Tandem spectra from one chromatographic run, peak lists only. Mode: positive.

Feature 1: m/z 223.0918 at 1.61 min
x=112.084 y=12
x=120.081 y=13
x=139.069 y=12
x=142.969 y=10
x=147.050 y=16
x=161.969 y=10
x=170.072 y=16
x=171.005 y=13
x=171.067 y=16
x=179.064 y=16
x=183.094 y=20
x=185.039 y=11
x=201.131 y=10
x=223.095 y=100

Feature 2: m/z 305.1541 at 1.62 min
x=160.029 y=15
x=172.057 y=16
x=183.119 y=16
x=211.030 y=18
x=220.005 y=17
x=220.049 y=16
x=221.075 y=16
x=225.088 y=15
x=242.173 y=16
x=245.074 y=23
x=246.125 y=16
x=263.089 y=19
x=276.261 y=15
x=305.156 y=100

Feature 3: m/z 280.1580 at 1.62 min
x=114.090 y=90
x=169.084 y=61
x=171.096 y=100
x=177.123 y=74
x=180.064 y=74
x=193.084 y=78
x=194.023 y=93
x=224.978 y=96
x=229.068 y=86
x=234.065 y=62
x=235.107 y=78
x=246.147 y=91
x=250.021 y=78
x=268.065 y=88

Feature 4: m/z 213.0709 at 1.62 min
x=97.067 y=43
x=99.044 y=43
x=101.005 y=44
x=113.055 y=42
x=118.070 y=45
x=125.985 y=100
x=136.077 y=56
x=137.056 y=54
x=139.048 y=53
x=155.031 y=43
x=160.082 y=49
x=169.007 y=44
x=169.066 y=44
x=175.100 y=43

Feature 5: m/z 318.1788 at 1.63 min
x=151.077 y=35
x=157.083 y=100
x=182.116 y=37
x=183.096 y=54
x=188.069 y=44
x=189.065 y=39
x=205.099 y=42
x=217.060 y=44
x=245.944 y=40
x=249.072 y=46
x=270.172 y=38
x=274.952 y=39
x=301.089 y=38
x=311.138 y=37

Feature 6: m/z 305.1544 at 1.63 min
x=88.036 y=14
x=98.975 y=13
x=116.076 y=13
x=193.056 y=12
x=199.066 y=20
x=211.073 y=15
x=225.002 y=12
x=263.049 y=14
x=263.074 y=28
x=266.062 y=15
x=272.174 y=16
x=287.211 y=14
x=303.188 y=19
x=305.157 y=100

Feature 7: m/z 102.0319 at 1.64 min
x=79.017 y=100
x=79.101 y=9
x=82.021 y=27
x=83.047 y=23
x=88.023 y=95
x=88.098 y=10
x=88.882 y=7
x=88.999 y=7
x=91.026 y=57
x=97.028 y=64
x=100.030 y=28

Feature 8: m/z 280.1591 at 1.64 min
x=116.068 y=57
x=143.098 y=62
x=154.061 y=57
x=156.985 y=99
x=172.074 y=58
x=180.094 y=83
x=187.059 y=57
x=203.095 y=62
x=217.098 y=77
x=241.090 y=75
x=245.891 y=58
x=252.157 y=64
x=264.108 y=55
x=277.075 y=100

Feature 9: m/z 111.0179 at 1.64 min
x=83.992 y=35
x=87.005 y=34
x=88.021 y=100
x=91.027 y=30
x=96.011 y=38
x=99.008 y=52
x=100.012 y=77

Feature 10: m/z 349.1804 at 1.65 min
x=136.075 y=18
x=146.058 y=25
x=183.100 y=22
x=188.068 y=28
x=189.040 y=20
x=189.065 y=23
x=191.065 y=21
x=199.062 y=24
x=205.099 y=28
x=235.077 y=23
x=239.128 y=23
x=249.144 y=22
x=307.086 y=19
x=349.183 y=100

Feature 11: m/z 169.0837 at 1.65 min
x=75.042 y=100
x=106.998 y=54
x=107.086 y=62
x=110.010 y=72
x=111.065 y=56
x=113.993 y=77
x=124.013 y=70
x=128.014 y=70
x=136.012 y=82
x=148.035 y=63
x=151.026 y=86
x=159.004 y=94
x=164.989 y=65
x=169.084 y=59

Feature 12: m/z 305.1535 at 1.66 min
x=114.052 y=25
x=115.083 y=20
x=116.071 y=19
x=138.063 y=22
x=169.050 y=23
x=177.950 y=25
x=199.068 y=29
x=217.072 y=18
x=241.987 y=17
x=245.073 y=51
x=266.124 y=25
x=273.055 y=20
x=303.187 y=22
x=305.155 y=100

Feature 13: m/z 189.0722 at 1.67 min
x=79.917 y=9
x=83.086 y=10
x=118.066 y=19
x=144.001 y=10
x=144.079 y=22
x=145.049 y=10
x=146.060 y=100
x=147.024 y=10
x=148.973 y=12
x=154.056 y=11
x=170.061 y=18
x=171.062 y=14
x=184.122 y=11
x=189.072 y=34

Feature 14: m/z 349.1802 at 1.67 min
x=143.107 y=30
x=169.084 y=35
x=186.089 y=48
x=186.941 y=33
x=188.073 y=29
x=191.068 y=31
x=205.099 y=37
x=215.062 y=29
x=240.129 y=28
x=251.108 y=28
x=292.214 y=30
x=307.058 y=31
x=347.221 y=32
x=349.184 y=100

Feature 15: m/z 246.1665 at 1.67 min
x=95.087 y=52
x=107.080 y=42
x=113.134 y=50
x=129.022 y=51
x=145.049 y=51
x=177.051 y=54
x=181.057 y=100
x=199.058 y=77
x=207.065 y=49
x=213.076 y=52
x=219.041 y=48
x=227.069 y=59
x=229.098 y=48
x=246.166 y=84

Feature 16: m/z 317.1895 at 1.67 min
x=106.051 y=34
x=122.105 y=32
x=141.090 y=35
x=149.058 y=29
x=157.082 y=100
x=166.052 y=34
x=188.073 y=30
x=189.078 y=37
x=201.117 y=33
x=207.039 y=31
x=209.042 y=29
x=216.070 y=34
x=224.053 y=30
x=291.103 y=31

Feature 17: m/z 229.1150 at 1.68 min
x=84.038 y=14
x=86.096 y=12
x=118.084 y=55
x=159.969 y=14
x=183.113 y=47
x=186.066 y=13
x=186.112 y=13
x=186.982 y=13
x=195.088 y=14
x=196.129 y=15
x=198.125 y=15
x=206.009 y=14
x=213.102 y=13
x=229.118 y=100

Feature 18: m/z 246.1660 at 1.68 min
x=91.072 y=47
x=118.081 y=40
x=153.124 y=42
x=174.037 y=45
x=181.056 y=58
x=187.100 y=40
x=206.032 y=40
x=206.984 y=38
x=216.067 y=45
x=225.070 y=40
x=228.126 y=53
x=233.070 y=50
x=236.073 y=38
x=246.169 y=100

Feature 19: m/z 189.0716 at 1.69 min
x=115.051 y=26
x=117.067 y=19
x=118.064 y=45
x=119.071 y=19
x=121.067 y=21
x=142.000 y=23
x=143.069 y=22
x=144.042 y=20
x=144.081 y=54
x=146.059 y=100
x=147.065 y=19
x=148.049 y=22
x=163.065 y=26
x=189.072 y=73

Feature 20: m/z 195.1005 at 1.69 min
x=82.021 y=50
x=89.064 y=53
x=102.021 y=55
x=104.013 y=47
x=136.072 y=58
x=138.064 y=53
x=139.054 y=65
x=148.975 y=35
x=149.012 y=50
x=158.016 y=50
x=165.158 y=59
x=173.950 y=35
x=189.037 y=100
x=189.081 y=44

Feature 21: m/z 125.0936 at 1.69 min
x=81.065 y=38
x=84.958 y=100
x=93.988 y=34
x=100.994 y=39
x=125.093 y=46

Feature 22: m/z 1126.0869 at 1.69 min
x=144.080 y=9
x=168.040 y=12
x=188.068 y=28
x=190.067 y=14
x=205.095 y=100
x=206.102 y=12
x=351.012 y=9
x=411.917 y=10
x=727.401 y=9
x=765.576 y=11
x=792.791 y=10
x=922.008 y=38
x=924.047 y=13
x=984.974 y=10

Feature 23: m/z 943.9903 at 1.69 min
x=440.076 y=25
x=459.108 y=23
x=501.141 y=25
x=619.705 y=29
x=623.869 y=30
x=683.911 y=36
x=709.658 y=29
x=723.943 y=27
x=761.561 y=27
x=787.103 y=34
x=803.040 y=27
x=847.970 y=32
x=879.011 y=32
x=943.989 y=100

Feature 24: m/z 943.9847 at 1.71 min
x=233.061 y=28
x=297.134 y=24
x=360.018 y=25
x=395.484 y=30
x=443.977 y=30
x=520.034 y=45
x=565.212 y=26
x=615.467 y=54
x=678.080 y=31
x=720.606 y=29
x=725.417 y=42
x=769.260 y=26
x=901.990 y=29
x=943.987 y=100

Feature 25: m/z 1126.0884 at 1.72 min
x=188.068 y=21
x=189.074 y=23
x=205.096 y=42
x=205.129 y=24
x=206.095 y=41
x=359.954 y=22
x=369.108 y=20
x=503.725 y=18
x=544.877 y=26
x=624.978 y=18
x=732.543 y=21
x=922.004 y=100
x=951.621 y=27
x=979.941 y=18

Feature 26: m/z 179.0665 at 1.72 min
x=102.053 y=64
x=122.015 y=64
x=124.050 y=77
x=131.083 y=70
x=132.005 y=100
x=141.933 y=58
x=151.060 y=75
x=157.082 y=65
x=157.974 y=39
x=161.971 y=53
x=162.004 y=57
x=163.070 y=95
x=166.984 y=47
x=179.067 y=64

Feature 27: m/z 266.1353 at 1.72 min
x=85.099 y=99
x=98.985 y=76
x=107.967 y=80
x=120.073 y=77
x=123.079 y=72
x=133.052 y=85
x=166.078 y=77
x=170.989 y=73
x=185.093 y=74
x=195.036 y=81
x=243.044 y=82
x=249.086 y=100
x=249.119 y=72
x=249.150 y=86

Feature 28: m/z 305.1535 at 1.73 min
x=116.070 y=32
x=123.114 y=14
x=143.112 y=15
x=144.077 y=16
x=155.043 y=17
x=186.045 y=19
x=228.075 y=14
x=231.981 y=16
x=241.009 y=20
x=245.136 y=14
x=259.010 y=15
x=261.057 y=15
x=271.915 y=14
x=305.154 y=100

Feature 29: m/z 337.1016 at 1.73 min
x=101.093 y=38
x=113.062 y=35
x=183.100 y=32
x=196.127 y=30
x=199.067 y=33
x=205.162 y=36
x=206.095 y=35
x=239.064 y=34
x=266.982 y=30
x=267.216 y=31
x=305.011 y=34
x=315.033 y=31
x=335.215 y=37
x=337.105 y=100

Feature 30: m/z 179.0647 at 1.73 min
x=95.089 y=62
x=115.965 y=62
x=116.976 y=58
x=119.004 y=59
x=124.052 y=54
x=141.095 y=52
x=143.102 y=47
x=150.019 y=45
x=158.044 y=45
x=159.109 y=68
x=159.964 y=42
x=164.999 y=39
x=171.083 y=53
x=179.067 y=100

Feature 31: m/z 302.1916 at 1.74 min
x=116.070 y=38
x=123.115 y=45
x=137.058 y=100
x=152.049 y=31
x=185.082 y=27
x=195.946 y=38
x=199.067 y=29
x=213.088 y=30
x=243.127 y=27
x=245.030 y=28
x=261.044 y=30
x=263.081 y=29
x=271.203 y=35
x=302.194 y=83

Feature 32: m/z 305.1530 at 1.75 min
x=95.083 y=79
x=132.044 y=91
x=137.063 y=94
x=144.068 y=97
x=174.092 y=84
x=174.994 y=91
x=187.094 y=100
x=193.081 y=87
x=219.052 y=81
x=223.112 y=83
x=256.170 y=86
x=259.122 y=81
x=276.155 y=93
x=287.103 y=91

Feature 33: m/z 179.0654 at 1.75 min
x=94.019 y=88
x=96.042 y=86
x=97.969 y=77
x=124.049 y=92
x=125.094 y=80
x=141.951 y=100
x=143.104 y=97
x=144.006 y=82
x=150.017 y=100
x=151.011 y=85
x=154.934 y=78
x=168.045 y=82
x=171.051 y=80
x=179.064 y=92

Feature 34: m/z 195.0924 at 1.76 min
x=89.059 y=35
x=111.041 y=27
x=132.051 y=28
x=133.094 y=26
x=134.997 y=26
x=136.069 y=28
x=138.062 y=26
x=152.054 y=28
x=157.015 y=26
x=166.981 y=33
x=167.066 y=29
x=182.118 y=29
x=183.035 y=27
x=195.090 y=100

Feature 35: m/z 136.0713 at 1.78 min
x=110.972 y=14
x=115.043 y=16
x=115.058 y=6
x=126.042 y=14
x=132.051 y=17
x=136.072 y=100

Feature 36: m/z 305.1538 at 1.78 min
x=102.089 y=12
x=118.997 y=12
x=148.100 y=11
x=161.837 y=16
x=173.093 y=26
x=193.084 y=11
x=208.008 y=12
x=215.013 y=12
x=220.017 y=16
x=229.090 y=12
x=231.081 y=11
x=259.058 y=14
x=287.066 y=11
x=305.158 y=100

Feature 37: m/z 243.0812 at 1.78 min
x=91.049 y=91
x=114.088 y=75
x=143.138 y=82
x=147.118 y=80
x=153.042 y=79
x=181.051 y=74
x=196.830 y=78
x=197.112 y=95
x=198.136 y=99
x=202.188 y=78
x=217.074 y=78
x=225.034 y=75
x=225.109 y=83
x=243.085 y=100

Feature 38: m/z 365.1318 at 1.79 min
x=181.073 y=30
x=183.105 y=35
x=188.001 y=30
x=189.034 y=31
x=259.942 y=30
x=297.109 y=29
x=297.181 y=33
x=303.132 y=31
x=306.030 y=33
x=318.060 y=28
x=321.127 y=29
x=321.184 y=29
x=326.136 y=35
x=365.137 y=100

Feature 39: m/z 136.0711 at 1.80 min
x=105.030 y=23
x=105.104 y=3
x=109.064 y=20
x=115.043 y=19
x=136.074 y=100

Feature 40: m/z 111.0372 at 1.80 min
x=79.013 y=36
x=86.997 y=36
x=88.022 y=47
x=97.004 y=13
x=97.034 y=7
x=98.003 y=34
x=99.013 y=100
x=99.127 y=13
x=99.979 y=8
x=100.011 y=52
x=100.031 y=96
x=101.024 y=24
x=102.025 y=30
x=102.106 y=30

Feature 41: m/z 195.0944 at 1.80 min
x=84.954 y=76
x=91.055 y=91
x=95.083 y=82
x=99.074 y=99
x=108.013 y=84
x=118.044 y=81
x=123.035 y=100
x=135.110 y=93
x=136.072 y=69
x=138.064 y=74
x=154.086 y=69
x=164.075 y=93
x=176.968 y=94
x=184.033 y=88

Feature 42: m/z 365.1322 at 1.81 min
x=141.827 y=48
x=153.047 y=56
x=181.080 y=40
x=181.922 y=37
x=183.102 y=47
x=193.084 y=33
x=199.081 y=42
x=201.049 y=51
x=226.059 y=49
x=251.190 y=34
x=296.157 y=35
x=309.094 y=43
x=321.141 y=41
x=365.130 y=100

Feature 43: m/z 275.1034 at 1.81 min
x=116.031 y=100
x=161.961 y=47
x=173.153 y=45
x=174.058 y=70
x=174.082 y=57
x=206.003 y=54
x=216.114 y=45
x=229.086 y=43
x=236.945 y=45
x=238.117 y=49
x=247.087 y=47
x=251.989 y=53
x=265.177 y=46
x=267.125 y=50

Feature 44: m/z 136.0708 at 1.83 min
x=117.932 y=29
x=117.962 y=38
x=133.032 y=19
x=136.074 y=100

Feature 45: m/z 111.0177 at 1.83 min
x=79.000 y=80
x=79.016 y=100
x=88.023 y=99
x=91.010 y=74
x=97.004 y=86
x=99.016 y=83
x=99.040 y=17
x=99.953 y=33
x=100.013 y=80
x=101.023 y=81
x=101.955 y=51
x=109.016 y=81
x=111.018 y=51

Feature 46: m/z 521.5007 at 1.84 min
x=138.050 y=48
x=181.077 y=52
x=194.039 y=46
x=236.081 y=52
x=279.875 y=47
x=320.215 y=48
x=357.993 y=50
x=358.174 y=55
x=370.191 y=46
x=378.109 y=48
x=400.156 y=44
x=459.168 y=47
x=507.490 y=100
x=514.719 y=50

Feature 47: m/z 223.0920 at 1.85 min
x=97.967 y=17
x=132.033 y=24
x=136.074 y=17
x=137.070 y=21
x=137.982 y=15
x=141.959 y=16
x=147.009 y=18
x=165.094 y=16
x=173.969 y=22
x=177.114 y=21
x=182.928 y=16
x=204.091 y=18
x=216.084 y=20
x=223.092 y=100

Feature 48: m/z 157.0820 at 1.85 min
x=110.070 y=26
x=114.099 y=33
x=133.057 y=27
x=135.942 y=19
x=138.999 y=29
x=139.036 y=22
x=141.090 y=32
x=147.026 y=26
x=157.085 y=100

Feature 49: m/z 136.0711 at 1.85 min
x=91.065 y=37
x=105.036 y=39
x=109.101 y=27
x=112.008 y=38
x=117.958 y=8
x=119.084 y=29
x=121.091 y=40
x=125.021 y=40
x=127.065 y=6
x=133.094 y=15
x=136.072 y=100

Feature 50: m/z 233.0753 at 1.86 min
x=100.045 y=46
x=114.998 y=39
x=118.965 y=44
x=128.990 y=38
x=139.076 y=39
x=164.994 y=41
x=168.038 y=38
x=173.974 y=58
x=187.028 y=42
x=188.130 y=44
x=211.044 y=51
x=211.131 y=39
x=212.054 y=41
x=233.077 y=100

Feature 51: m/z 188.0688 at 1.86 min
x=110.974 y=81
x=113.062 y=64
x=118.967 y=69
x=125.096 y=99
x=127.070 y=81
x=139.036 y=97
x=141.090 y=76
x=153.028 y=91
x=158.056 y=86
x=165.066 y=80
x=167.074 y=91
x=171.106 y=79
x=177.085 y=99
x=184.117 y=100

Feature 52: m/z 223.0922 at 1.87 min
x=97.968 y=11
x=97.991 y=11
x=123.050 y=12
x=141.957 y=10
x=143.953 y=10
x=153.010 y=10
x=158.906 y=11
x=159.974 y=11
x=161.116 y=10
x=169.019 y=10
x=195.058 y=10
x=203.100 y=10
x=204.090 y=13
x=223.091 y=100

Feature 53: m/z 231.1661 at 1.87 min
x=83.083 y=73
x=90.055 y=65
x=100.110 y=82
x=111.081 y=70
x=115.062 y=66
x=116.075 y=78
x=132.106 y=73
x=139.053 y=70
x=167.100 y=63
x=184.121 y=76
x=187.124 y=85
x=189.136 y=87
x=204.054 y=100
x=209.054 y=65

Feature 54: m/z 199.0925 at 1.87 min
x=110.066 y=57
x=110.972 y=46
x=135.076 y=100
x=151.145 y=68
x=153.038 y=48
x=153.084 y=52
x=158.966 y=73
x=164.987 y=50
x=167.033 y=49
x=174.975 y=59
x=175.089 y=52
x=183.103 y=44
x=187.083 y=50
x=199.096 y=93

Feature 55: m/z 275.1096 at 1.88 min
x=106.049 y=38
x=107.072 y=38
x=115.960 y=37
x=162.035 y=34
x=170.791 y=34
x=183.955 y=46
x=197.117 y=39
x=203.023 y=31
x=203.057 y=30
x=217.107 y=33
x=225.067 y=31
x=258.261 y=32
x=273.160 y=45
x=275.107 y=100

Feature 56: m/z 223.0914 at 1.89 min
x=93.070 y=15
x=140.029 y=12
x=142.959 y=14
x=152.059 y=12
x=154.046 y=12
x=159.966 y=13
x=159.991 y=15
x=160.975 y=12
x=165.038 y=12
x=165.086 y=14
x=183.080 y=12
x=184.057 y=13
x=204.096 y=21
x=223.094 y=100

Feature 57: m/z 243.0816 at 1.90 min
x=106.053 y=23
x=129.049 y=29
x=140.036 y=23
x=152.076 y=26
x=164.078 y=25
x=172.092 y=27
x=181.051 y=25
x=183.098 y=50
x=189.138 y=28
x=197.077 y=26
x=203.055 y=25
x=205.056 y=24
x=219.111 y=27
x=243.082 y=100

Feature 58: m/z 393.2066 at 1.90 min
x=96.050 y=15
x=166.083 y=14
x=173.043 y=13
x=211.096 y=28
x=277.095 y=14
x=277.194 y=19
x=286.102 y=14
x=295.016 y=14
x=300.036 y=15
x=303.105 y=15
x=332.129 y=14
x=363.087 y=14
x=372.205 y=15
x=393.211 y=100

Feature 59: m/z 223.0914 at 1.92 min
x=97.973 y=9
x=97.989 y=11
x=119.030 y=13
x=134.087 y=10
x=136.072 y=11
x=141.957 y=12
x=152.042 y=13
x=160.115 y=13
x=166.119 y=10
x=183.979 y=11
x=191.125 y=13
x=200.127 y=10
x=205.100 y=11
x=223.093 y=100

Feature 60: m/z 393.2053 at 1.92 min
x=137.058 y=11
x=142.883 y=10
x=209.094 y=11
x=212.141 y=13
x=215.117 y=10
x=233.055 y=11
x=292.122 y=11
x=293.686 y=11
x=328.058 y=14
x=329.175 y=11
x=341.792 y=11
x=372.200 y=11
x=383.141 y=11
x=393.206 y=100

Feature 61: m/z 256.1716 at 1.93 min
x=89.060 y=43
x=93.079 y=29
x=95.050 y=26
x=113.129 y=22
x=129.081 y=24
x=133.085 y=24
x=146.168 y=25
x=181.110 y=24
x=193.001 y=24
x=197.229 y=22
x=215.059 y=21
x=223.053 y=27
x=237.113 y=26
x=239.148 y=100

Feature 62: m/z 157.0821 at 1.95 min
x=93.072 y=26
x=95.035 y=29
x=95.064 y=33
x=97.065 y=31
x=110.010 y=32
x=114.088 y=31
x=114.970 y=27
x=116.974 y=30
x=127.984 y=24
x=137.033 y=30
x=141.093 y=23
x=142.981 y=30
x=144.023 y=33
x=157.083 y=100

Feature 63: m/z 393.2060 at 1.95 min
x=113.136 y=6
x=130.062 y=7
x=163.057 y=6
x=166.062 y=6
x=183.100 y=13
x=193.136 y=7
x=217.104 y=6
x=259.144 y=10
x=268.066 y=6
x=278.993 y=6
x=294.034 y=6
x=375.826 y=6
x=391.091 y=7
x=393.209 y=100

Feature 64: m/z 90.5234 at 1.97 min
x=79.016 y=100
x=79.072 y=7
x=88.024 y=59
x=88.234 y=9
x=88.399 y=11
x=88.519 y=31
x=90.522 y=27

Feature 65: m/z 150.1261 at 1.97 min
x=92.958 y=5
x=104.007 y=5
x=105.047 y=5
x=105.975 y=5
x=110.062 y=6
x=121.040 y=6
x=122.032 y=5
x=125.096 y=5
x=126.035 y=6
x=130.044 y=6
x=132.005 y=15
x=135.099 y=9
x=142.028 y=5
x=150.128 y=100

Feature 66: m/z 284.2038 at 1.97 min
x=89.059 y=61
x=133.085 y=49
x=134.090 y=31
x=154.049 y=32
x=177.110 y=31
x=182.995 y=33
x=193.095 y=34
x=215.196 y=35
x=217.054 y=31
x=239.149 y=100
x=240.154 y=47
x=251.073 y=36
x=265.142 y=57
x=284.207 y=57

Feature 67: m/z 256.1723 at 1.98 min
x=89.058 y=29
x=95.087 y=19
x=97.030 y=21
x=109.118 y=21
x=133.085 y=32
x=155.100 y=19
x=216.108 y=18
x=217.080 y=19
x=230.026 y=17
x=239.146 y=100
x=240.150 y=25
x=241.154 y=19
x=247.090 y=17
x=253.058 y=19

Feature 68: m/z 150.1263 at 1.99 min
x=101.985 y=5
x=114.949 y=4
x=116.968 y=4
x=119.086 y=7
x=128.018 y=6
x=129.036 y=6
x=129.912 y=5
x=132.004 y=8
x=133.064 y=6
x=134.094 y=4
x=135.106 y=4
x=138.046 y=5
x=140.053 y=7
x=150.127 y=100

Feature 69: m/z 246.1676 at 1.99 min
x=86.103 y=19
x=132.027 y=40
x=157.087 y=19
x=161.061 y=17
x=193.128 y=19
x=199.070 y=18
x=202.066 y=17
x=205.079 y=18
x=222.070 y=26
x=223.101 y=17
x=230.069 y=17
x=236.063 y=18
x=244.109 y=19
x=246.168 y=100

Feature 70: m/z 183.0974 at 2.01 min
x=85.065 y=13
x=97.065 y=21
x=113.060 y=12
x=116.033 y=12
x=133.032 y=12
x=137.058 y=13
x=140.996 y=12
x=141.957 y=15
x=159.968 y=24
x=160.076 y=12
x=161.064 y=12
x=161.966 y=17
x=165.089 y=35
x=183.099 y=100

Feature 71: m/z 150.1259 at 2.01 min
x=88.014 y=10
x=91.055 y=4
x=106.036 y=4
x=107.055 y=5
x=112.040 y=4
x=122.017 y=4
x=128.097 y=5
x=129.027 y=5
x=132.003 y=7
x=133.011 y=4
x=133.036 y=4
x=135.100 y=4
x=139.058 y=5
x=150.127 y=100

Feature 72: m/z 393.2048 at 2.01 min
x=143.105 y=6
x=195.088 y=7
x=205.085 y=5
x=222.106 y=6
x=223.090 y=11
x=235.046 y=8
x=274.151 y=6
x=280.198 y=6
x=284.203 y=6
x=337.015 y=6
x=341.061 y=5
x=375.104 y=7
x=391.171 y=9
x=393.208 y=100

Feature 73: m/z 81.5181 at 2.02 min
x=79.017 y=100
x=79.106 y=29
x=79.179 y=24
x=79.517 y=32

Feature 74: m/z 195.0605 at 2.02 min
x=95.015 y=32
x=120.088 y=33
x=125.032 y=30
x=135.115 y=31
x=149.126 y=30
x=154.964 y=53
x=162.045 y=33
x=173.036 y=42
x=175.107 y=38
x=176.995 y=33
x=185.012 y=36
x=193.026 y=35
x=193.189 y=34
x=195.061 y=100

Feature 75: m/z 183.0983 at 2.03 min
x=109.060 y=7
x=129.038 y=8
x=133.068 y=8
x=141.957 y=44
x=143.956 y=14
x=152.047 y=9
x=159.969 y=11
x=161.066 y=8
x=161.972 y=10
x=165.090 y=21
x=167.106 y=14
x=171.059 y=9
x=181.052 y=7
x=183.099 y=100

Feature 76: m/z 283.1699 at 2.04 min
x=89.063 y=59
x=148.083 y=49
x=171.080 y=62
x=177.112 y=82
x=178.112 y=100
x=183.078 y=65
x=214.983 y=50
x=223.093 y=66
x=225.121 y=63
x=225.249 y=58
x=239.157 y=50
x=259.067 y=62
x=264.127 y=54
x=279.066 y=67

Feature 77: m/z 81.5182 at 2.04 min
x=79.015 y=100
x=79.499 y=10

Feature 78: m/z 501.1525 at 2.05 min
x=179.067 y=50
x=181.078 y=59
x=275.043 y=53
x=284.126 y=50
x=299.139 y=71
x=321.109 y=82
x=335.067 y=60
x=369.127 y=50
x=396.204 y=56
x=410.041 y=53
x=463.412 y=63
x=484.196 y=60
x=499.259 y=50
x=501.158 y=100

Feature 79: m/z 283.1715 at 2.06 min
x=89.059 y=100
x=114.065 y=36
x=131.110 y=36
x=133.086 y=82
x=161.068 y=34
x=171.151 y=36
x=193.112 y=35
x=195.119 y=49
x=205.119 y=35
x=221.196 y=36
x=223.095 y=62
x=225.115 y=35
x=240.139 y=35
x=267.076 y=36

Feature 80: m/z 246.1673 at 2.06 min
x=86.097 y=15
x=95.046 y=12
x=101.019 y=13
x=104.031 y=14
x=118.085 y=14
x=132.030 y=24
x=173.028 y=13
x=199.032 y=12
x=206.055 y=14
x=210.051 y=13
x=222.038 y=12
x=233.046 y=12
x=238.092 y=13
x=246.170 y=100

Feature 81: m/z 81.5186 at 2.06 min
x=79.018 y=100

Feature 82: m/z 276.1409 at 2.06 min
x=116.033 y=73
x=117.041 y=28
x=137.082 y=31
x=149.014 y=31
x=162.038 y=100
x=192.946 y=33
x=194.084 y=87
x=195.087 y=48
x=216.117 y=28
x=234.065 y=30
x=242.101 y=33
x=258.082 y=29
x=259.130 y=31
x=276.143 y=77

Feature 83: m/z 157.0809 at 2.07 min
x=95.085 y=32
x=97.987 y=22
x=98.019 y=29
x=100.073 y=26
x=101.129 y=30
x=105.071 y=39
x=111.083 y=21
x=112.078 y=24
x=124.024 y=39
x=129.052 y=17
x=142.969 y=30
x=143.005 y=31
x=146.039 y=41
x=157.082 y=100

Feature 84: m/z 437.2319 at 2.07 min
x=168.102 y=10
x=235.095 y=15
x=238.108 y=10
x=251.124 y=10
x=261.067 y=12
x=263.088 y=10
x=267.157 y=9
x=283.174 y=11
x=286.129 y=10
x=338.094 y=10
x=389.998 y=10
x=402.213 y=10
x=413.669 y=12
x=437.235 y=100

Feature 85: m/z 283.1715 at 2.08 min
x=89.057 y=38
x=97.101 y=33
x=133.086 y=61
x=141.988 y=21
x=177.115 y=32
x=178.117 y=24
x=197.048 y=20
x=219.109 y=21
x=223.094 y=35
x=239.064 y=24
x=242.132 y=22
x=257.073 y=40
x=270.093 y=26
x=283.168 y=100

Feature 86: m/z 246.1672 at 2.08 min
x=85.030 y=67
x=86.096 y=26
x=102.055 y=26
x=111.041 y=24
x=128.111 y=26
x=132.029 y=100
x=132.056 y=31
x=136.056 y=23
x=185.079 y=48
x=187.090 y=34
x=200.127 y=25
x=207.085 y=26
x=238.138 y=25
x=246.170 y=96

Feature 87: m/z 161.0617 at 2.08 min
x=83.021 y=36
x=97.987 y=20
x=100.999 y=27
x=117.032 y=20
x=120.031 y=23
x=120.081 y=27
x=130.047 y=48
x=138.045 y=54
x=139.049 y=23
x=143.994 y=24
x=147.036 y=24
x=150.041 y=23
x=159.061 y=24
x=161.063 y=100

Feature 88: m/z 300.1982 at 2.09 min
x=109.066 y=29
x=133.084 y=45
x=176.062 y=30
x=177.109 y=29
x=178.091 y=30
x=186.107 y=34
x=214.149 y=28
x=218.873 y=29
x=224.125 y=28
x=254.170 y=29
x=261.063 y=30
x=265.105 y=28
x=270.070 y=28
x=283.178 y=100

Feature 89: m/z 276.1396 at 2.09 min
x=114.059 y=29
x=116.033 y=28
x=125.059 y=28
x=127.074 y=30
x=133.066 y=28
x=162.039 y=51
x=163.046 y=35
x=172.131 y=32
x=194.083 y=69
x=195.088 y=33
x=217.078 y=28
x=257.149 y=76
x=259.102 y=39
x=276.141 y=100

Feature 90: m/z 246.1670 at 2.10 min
x=85.028 y=25
x=85.083 y=10
x=86.022 y=12
x=86.095 y=19
x=90.975 y=11
x=132.030 y=43
x=183.030 y=11
x=187.091 y=14
x=188.102 y=10
x=193.078 y=10
x=195.056 y=10
x=199.092 y=11
x=205.082 y=10
x=246.169 y=100

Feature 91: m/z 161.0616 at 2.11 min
x=89.012 y=14
x=97.991 y=12
x=112.036 y=13
x=115.053 y=11
x=121.038 y=12
x=129.058 y=13
x=130.044 y=11
x=138.042 y=22
x=139.036 y=13
x=139.051 y=29
x=147.038 y=14
x=148.056 y=24
x=158.031 y=11
x=161.064 y=100

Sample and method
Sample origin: Homo sapiens
Acquired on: maXis
Study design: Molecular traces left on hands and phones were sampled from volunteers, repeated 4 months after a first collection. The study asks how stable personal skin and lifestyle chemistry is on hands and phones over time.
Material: hand skin swab
Extract: ethanol-water (1:1)
Time: 4 months after first collection (Time2)
Method: maXis Impact, ESI positive
Dataset: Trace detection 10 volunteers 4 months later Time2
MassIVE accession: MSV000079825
